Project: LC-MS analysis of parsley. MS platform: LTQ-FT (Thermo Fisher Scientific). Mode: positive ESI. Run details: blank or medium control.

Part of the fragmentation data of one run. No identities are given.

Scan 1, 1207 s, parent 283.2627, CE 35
ProductMz: 80.914,95.005,97.079,108.976,121.069,123.056,135.045,149.118,163.176,177.206,190.979,213.250,227.210,241.108,242.119,265.162,267.043,267.976
Abund: 6,19,4,7,12,5,18,12,8,4,4,4,4,6,4,100,33,5

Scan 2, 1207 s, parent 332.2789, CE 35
ProductMz: 126.109,140.982,173.110,178.155,197.999,212.124,220.057,269.137,272.823,285.721,287.186,289.896,290.918,296.189,303.719,311.699,313.734,314.672
Abund: 12,11,11,10,12,16,12,37,52,30,42,10,48,10,16,18,100,50

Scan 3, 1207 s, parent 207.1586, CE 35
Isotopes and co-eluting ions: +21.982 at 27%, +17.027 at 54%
ProductMz: 88.999,133.042,144.993,151.039,165.150,189.030,191.037,192.070
Abund: 20,56,31,100,3,13,4,3

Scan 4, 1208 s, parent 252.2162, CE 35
ProductMz: 150.958,176.189,195.970,207.059,211.028,224.218,228.902,234.029,235.119,237.007
Abund: 5,4,3,100,12,4,4,54,4,3

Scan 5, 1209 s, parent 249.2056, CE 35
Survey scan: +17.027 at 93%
ProductMz: 101.028,114.848,116.983,158.883,173.056,174.852,193.021,231.019
Abund: 5,34,15,4,100,7,2,13

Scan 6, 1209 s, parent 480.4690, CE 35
ProductMz: 340.992,383.717,417.044,421.215,434.300,437.071,443.690,456.164,462.013,462.863,465.964
Abund: 17,11,18,34,14,96,29,25,58,100,12

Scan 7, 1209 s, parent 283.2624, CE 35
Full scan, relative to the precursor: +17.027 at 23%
ProductMz: 92.940,95.026,108.929,121.106,123.065,135.047,137.128,149.132,151.121,163.054,169.033,177.209,199.068,227.078,241.932,247.300,265.188,267.042
Abund: 7,15,19,9,9,18,7,16,6,7,6,8,6,5,6,48,100,34

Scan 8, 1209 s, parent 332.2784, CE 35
ProductMz: 164.150,176.806,198.158,198.955,227.031,254.950,260.317,268.953,269.898,272.146,273.210,286.015,287.074,288.706,290.957,295.953,313.800,322.948
Abund: 9,9,7,13,7,9,7,17,4,12,8,17,14,4,11,13,100,4

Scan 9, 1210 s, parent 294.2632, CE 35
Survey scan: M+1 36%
ProductMz: 173.061,249.082,276.075
Abund: 2,100,5

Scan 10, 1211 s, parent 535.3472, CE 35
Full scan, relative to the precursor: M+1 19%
ProductMz: 267.000,280.971,283.054,519.258
Abund: 14,42,3,100

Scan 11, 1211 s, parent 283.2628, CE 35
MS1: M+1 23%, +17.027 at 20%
ProductMz: 95.023,97.013,106.989,109.017,120.987,123.104,135.082,139.122,149.077,165.174,169.158,177.117,213.025,236.987,241.240,247.272,265.173,267.165
Abund: 24,6,5,13,13,9,28,7,17,5,5,9,6,4,11,50,100,22

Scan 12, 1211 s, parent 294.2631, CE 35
ProductMz: 249.079,253.095,275.997
Abund: 100,2,3

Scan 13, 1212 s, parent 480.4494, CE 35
ProductMz: 343.996,407.863,434.048,449.706,452.062,461.758,465.021
Abund: 37,11,57,23,10,100,37

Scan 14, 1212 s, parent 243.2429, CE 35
ProductMz: 80.918,123.107,134.923,141.881,183.071,198.220,200.900,201.850,204.935,215.260,222.897,225.068,228.141
Abund: 4,3,4,3,4,100,21,7,3,5,2,47,3

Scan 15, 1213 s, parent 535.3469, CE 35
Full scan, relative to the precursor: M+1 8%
ProductMz: 265.190,266.993,281.050,519.318
Abund: 3,13,41,100

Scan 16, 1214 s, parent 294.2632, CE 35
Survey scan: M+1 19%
ProductMz: 249.026,275.968
Abund: 100,3

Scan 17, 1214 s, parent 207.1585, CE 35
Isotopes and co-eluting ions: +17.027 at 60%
ProductMz: 88.979,106.869,119.052,133.006,145.057,149.113,151.065,161.052,163.065,189.073,191.111
Abund: 19,3,2,58,30,2,100,3,3,12,6

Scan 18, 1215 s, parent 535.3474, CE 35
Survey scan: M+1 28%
ProductMz: 265.007,267.143,281.120,519.246
Abund: 4,13,41,100

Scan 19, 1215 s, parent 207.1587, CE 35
ProductMz: 89.007,123.166,132.945,145.077,151.062,160.866,179.090,189.157,191.041
Abund: 27,2,53,32,100,2,3,9,7

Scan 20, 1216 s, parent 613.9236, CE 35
ProductMz: 596.006
Abund: 100

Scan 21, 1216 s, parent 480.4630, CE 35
ProductMz: 278.170,282.170,364.285,422.400,438.971,439.650,444.032,462.836
Abund: 87,63,53,19,27,48,100,81

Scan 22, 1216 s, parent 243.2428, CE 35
ProductMz: 109.042,135.072,147.141,161.202,171.131,173.078,183.136,188.865,197.085,198.210,200.933,202.001,207.130,215.127,219.944,225.103
Abund: 3,3,3,4,2,3,4,4,9,100,23,8,2,6,3,47

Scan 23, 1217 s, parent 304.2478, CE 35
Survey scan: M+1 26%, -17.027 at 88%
ProductMz: 178.910,199.122,227.858,231.778,244.064,244.945,258.149,258.964,262.893,263.793,286.131,286.945
Abund: 2,17,4,2,2,2,8,4,7,2,44,100

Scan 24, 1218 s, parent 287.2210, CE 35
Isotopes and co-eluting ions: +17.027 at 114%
ProductMz: 111.054,125.016,163.002,174.980,186.895,199.139,200.908,210.834,223.018,225.027,227.181,245.187,247.141,251.217,268.255,269.228,270.174,270.999
Abund: 16,23,27,50,39,39,20,30,45,83,31,69,20,19,29,100,20,68

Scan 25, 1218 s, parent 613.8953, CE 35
ProductMz: 270.340,371.103,420.048,525.847,531.726,568.617,576.447,577.360,596.197,597.441
Abund: 29,59,31,57,26,29,41,44,100,26

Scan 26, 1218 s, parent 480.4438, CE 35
ProductMz: 341.240,406.758,417.893,420.907,444.174,452.954,462.234,469.430,471.434
Abund: 100,63,44,56,82,80,47,61,74

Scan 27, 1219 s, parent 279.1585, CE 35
ProductMz: 101.062,148.934,161.082,167.012,195.252,201.047,204.831,209.044,221.267,222.957,233.001,237.198,237.904,243.269,251.191,260.970
Abund: 2,34,3,12,3,3,100,2,6,4,11,10,16,6,5,21

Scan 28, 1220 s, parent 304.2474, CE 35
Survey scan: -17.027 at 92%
ProductMz: 172.179,199.062,218.150,241.248,245.161,258.154,259.245,259.997,262.894,280.839,286.322,287.044
Abund: 2,15,3,3,3,9,3,3,16,3,100,76

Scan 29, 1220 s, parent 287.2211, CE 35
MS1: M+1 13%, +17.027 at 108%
ProductMz: 93.888,160.820,162.954,171.151,174.992,177.188,187.083,199.117,213.214,223.118,225.021,241.176,241.973,245.011,251.061,259.269,269.153,271.096
Abund: 11,23,28,10,55,16,21,33,11,12,73,11,12,36,12,11,100,19

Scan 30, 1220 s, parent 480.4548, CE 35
ProductMz: 195.099,269.043,279.750,406.859,461.837,471.340
Abund: 20,25,21,12,100,35

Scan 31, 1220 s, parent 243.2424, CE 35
ProductMz: 98.966,152.966,158.899,170.972,183.099,184.978,197.086,198.137,200.933,201.908,213.006,214.108,225.075,226.113
Abund: 4,2,2,3,4,4,2,100,14,3,2,2,38,7

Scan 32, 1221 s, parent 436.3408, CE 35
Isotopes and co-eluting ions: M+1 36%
ProductMz: 257.170,353.106,377.723,391.353,392.050,396.860,419.277,420.961
Abund: 3,2,3,17,100,2,3,4

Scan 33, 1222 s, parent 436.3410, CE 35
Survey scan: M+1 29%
ProductMz: 149.039,278.922,390.464,391.118
Abund: 2,4,13,100

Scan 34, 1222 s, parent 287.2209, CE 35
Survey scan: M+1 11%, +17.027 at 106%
ProductMz: 98.960,110.996,125.051,174.893,187.231,197.233,199.097,210.895,222.829,225.054,227.081,228.072,242.250,248.939,258.974,267.176,269.296,270.241
Abund: 8,17,9,33,23,8,28,8,11,52,9,8,9,10,53,7,100,19

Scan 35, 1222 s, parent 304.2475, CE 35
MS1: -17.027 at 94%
ProductMz: 198.895,212.823,216.174,218.916,244.918,257.968,259.146,259.868,262.813,286.085,286.818,295.207
Abund: 10,3,4,2,3,2,5,2,5,38,100,2

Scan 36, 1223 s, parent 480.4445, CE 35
ProductMz: 187.069,197.022,267.965,319.354,368.943,393.721,421.146,461.767,463.181,471.401
Abund: 20,16,36,71,20,26,72,49,100,76

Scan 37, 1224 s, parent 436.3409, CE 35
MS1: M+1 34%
ProductMz: 148.940,390.917
Abund: 5,100

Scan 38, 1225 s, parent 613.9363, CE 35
ProductMz: 357.405,440.917,515.688,534.220,567.909,578.052,585.515,591.870,595.172,596.274,597.049,598.046
Abund: 100,12,20,41,28,17,16,28,16,47,27,18

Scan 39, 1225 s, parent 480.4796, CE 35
ProductMz: 318.249,319.221,371.000,392.165,417.898,434.986,438.868,442.023
Abund: 100,90,58,62,65,87,78,55

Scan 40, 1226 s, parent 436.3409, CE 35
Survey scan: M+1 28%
ProductMz: 149.050,278.929,390.387,391.099
Abund: 3,3,16,100

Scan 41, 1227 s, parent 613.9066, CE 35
ProductMz: 356.110,534.359,551.540,559.534,568.035,575.815
Abund: 73,84,87,94,63,100

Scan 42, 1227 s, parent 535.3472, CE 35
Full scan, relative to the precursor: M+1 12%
ProductMz: 267.031,281.006,282.080,298.971,482.999,518.494,520.221
Abund: 12,17,27,5,3,9,100

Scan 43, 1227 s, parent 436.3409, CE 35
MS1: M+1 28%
ProductMz: 149.021,150.004,261.262,391.130,392.028,402.239,418.702,419.475,423.018
Abund: 4,3,3,18,100,2,4,3,7

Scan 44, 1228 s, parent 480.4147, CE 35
ProductMz: 195.100,247.150,320.197,331.928,350.099,372.715,388.102,421.052,433.822,435.013,445.201,462.927,465.681
Abund: 20,13,48,11,21,17,36,27,100,24,20,96,18

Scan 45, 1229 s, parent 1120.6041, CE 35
ProductMz: 878.215,990.080
Abund: 53,100

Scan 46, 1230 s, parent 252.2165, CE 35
ProductMz: 151.074,206.212,207.160,211.086,224.058,233.951
Abund: 3,6,100,8,4,36

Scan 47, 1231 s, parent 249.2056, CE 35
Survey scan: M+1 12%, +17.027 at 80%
ProductMz: 100.922,117.059,158.936,172.947,175.038,193.126,203.083,230.952
Abund: 5,8,8,100,5,4,2,13

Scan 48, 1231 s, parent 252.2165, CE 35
ProductMz: 104.083,136.003,151.117,196.142,205.948,207.160,210.912,228.988,231.860,234.058,234.968,236.015,236.901
Abund: 2,2,5,4,4,100,13,2,3,39,2,3,2

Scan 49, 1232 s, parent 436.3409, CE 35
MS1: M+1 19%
ProductMz: 325.152,390.891,392.049
Abund: 2,8,100

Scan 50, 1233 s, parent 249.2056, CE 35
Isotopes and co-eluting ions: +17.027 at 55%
ProductMz: 100.902,114.844,117.013,159.018,173.021,175.123,193.150,230.993
Abund: 6,42,16,12,100,7,2,16

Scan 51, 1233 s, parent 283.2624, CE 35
ProductMz: 92.907,95.002,106.999,109.058,110.962,120.964,123.002,135.057,149.038,151.094,163.067,177.108,191.220,237.073,241.276,247.229,265.174,267.037
Abund: 6,10,8,22,6,9,7,27,16,6,8,7,7,8,13,52,100,23

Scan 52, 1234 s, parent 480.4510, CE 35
ProductMz: 271.071,369.333,434.404,437.034,439.751,456.217,462.007,463.202
Abund: 17,91,39,38,70,43,100,27

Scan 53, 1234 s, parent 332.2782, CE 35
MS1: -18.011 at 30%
ProductMz: 97.033,107.992,190.997,215.921,237.014,253.887,268.812,272.832,285.715,286.863,287.948,288.777,290.767,296.139,297.318,303.917,311.782,313.974
Abund: 5,11,6,4,12,5,3,5,4,24,7,5,37,3,16,3,9,100

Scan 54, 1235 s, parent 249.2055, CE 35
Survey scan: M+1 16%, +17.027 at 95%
ProductMz: 100.971,114.899,116.965,134.953,158.965,172.932,174.995,193.024,202.963,230.898
Abund: 6,39,12,2,4,100,8,3,3,10

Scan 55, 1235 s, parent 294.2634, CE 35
ProductMz: 173.039,249.187,253.055,275.892
Abund: 2,100,3,2

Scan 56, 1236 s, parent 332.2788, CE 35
ProductMz: 141.042,172.209,187.024,189.189,234.023,251.910,252.897,253.968,255.225,255.913,271.713,273.078,287.028,289.177,290.900,313.899,314.845,316.929
Abund: 4,6,9,8,3,7,11,10,19,11,5,59,21,4,70,100,6,9

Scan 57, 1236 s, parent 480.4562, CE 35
ProductMz: 283.202,284.147,384.896,407.825,410.810,421.168,439.435,450.965,457.668,460.718,461.982,462.714,465.414
Abund: 23,15,9,41,5,25,19,34,15,6,40,12,100

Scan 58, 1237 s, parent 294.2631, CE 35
ProductMz: 249.086,276.120
Abund: 100,3

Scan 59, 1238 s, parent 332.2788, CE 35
ProductMz: 112.876,141.163,169.057,175.983,226.968,228.091,243.217,252.730,257.993,269.157,272.832,287.816,290.844,305.009,306.883,313.880,314.938,315.972
Abund: 7,8,4,6,2,3,4,4,5,11,10,5,34,3,3,100,28,6

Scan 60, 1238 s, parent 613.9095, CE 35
ProductMz: 311.967,568.016,572.758,599.157
Abund: 33,55,96,100

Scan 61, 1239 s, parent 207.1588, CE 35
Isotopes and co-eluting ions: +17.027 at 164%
ProductMz: 89.011,118.928,133.050,145.105,150.984,163.080,165.132,165.851,178.911,188.982,191.059
Abund: 21,2,56,30,100,3,2,2,2,12,3

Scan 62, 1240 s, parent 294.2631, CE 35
ProductMz: 172.981,248.983,252.950,276.079
Abund: 3,100,4,3

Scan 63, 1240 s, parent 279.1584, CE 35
ProductMz: 92.992,95.123,147.056,149.005,154.844,167.124,204.996,206.988,221.180,232.969,236.118,237.254,237.993,243.133,260.823
Abund: 3,4,2,58,2,14,100,3,6,9,2,10,21,5,12

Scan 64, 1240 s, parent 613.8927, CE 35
ProductMz: 356.144,358.271,550.199,567.649,595.059,595.850,598.625
Abund: 70,85,75,38,95,100,84

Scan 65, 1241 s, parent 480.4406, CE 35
ProductMz: 188.885,322.141,349.845,351.712,359.152,376.889,377.788,417.361,421.056,433.722,436.851,438.257,439.060,462.726
Abund: 10,22,20,40,52,37,33,28,45,18,14,25,60,100

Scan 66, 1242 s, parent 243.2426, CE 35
ProductMz: 98.884,135.004,147.160,153.079,161.090,169.111,170.993,184.069,198.130,199.080,201.003,201.948,207.104,225.093,225.918,226.832,234.230
Abund: 4,5,2,3,3,4,4,3,100,5,17,11,3,91,11,2,3

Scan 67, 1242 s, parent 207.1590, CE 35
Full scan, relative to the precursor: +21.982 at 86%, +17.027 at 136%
ProductMz: 88.988,119.058,132.955,144.986,150.996,160.860,163.097,165.956,189.107,190.979,192.955
Abund: 30,2,64,34,100,6,2,3,12,6,2

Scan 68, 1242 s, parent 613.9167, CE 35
ProductMz: 355.232,491.394,550.688,560.593,572.491,573.425,595.983
Abund: 32,34,71,51,21,14,100

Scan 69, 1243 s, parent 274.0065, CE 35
ProductMz: 134.981,160.979,163.097,174.988,191.163,203.151,213.203,214.993,217.239,218.277,228.026,232.883,239.243,250.779,255.170,256.154,257.110,258.003
Abund: 29,47,20,33,21,17,14,19,31,28,47,92,47,19,58,100,12,49

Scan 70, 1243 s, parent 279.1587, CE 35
ProductMz: 121.062,133.118,148.918,153.091,165.186,166.926,204.225,204.933,221.248,223.068,232.891,235.009,237.847,261.312,264.213
Abund: 3,2,42,3,2,16,8,100,9,3,7,3,38,14,2

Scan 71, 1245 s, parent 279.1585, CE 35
ProductMz: 148.980,162.930,167.053,201.082,205.030,208.993,219.183,219.867,232.995,236.183,237.147,237.993,251.275,261.071
Abund: 26,2,12,3,100,2,2,3,7,2,9,38,3,22

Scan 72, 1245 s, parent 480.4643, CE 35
ProductMz: 249.098,299.846,402.913,418.968,437.078,437.819,461.707,470.990
Abund: 17,25,13,8,22,12,100,26

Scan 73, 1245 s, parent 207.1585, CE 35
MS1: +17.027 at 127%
ProductMz: 89.003,132.956,145.081,150.936,164.969,166.052,178.970,188.969,191.053
Abund: 19,61,30,100,3,3,3,11,5

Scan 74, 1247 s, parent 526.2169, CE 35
ProductMz: 254.093,257.109,434.087,435.673,447.071,480.103,485.305,489.292,503.324,507.099,507.960,508.830
Abund: 54,45,45,45,85,43,34,86,53,54,100,37
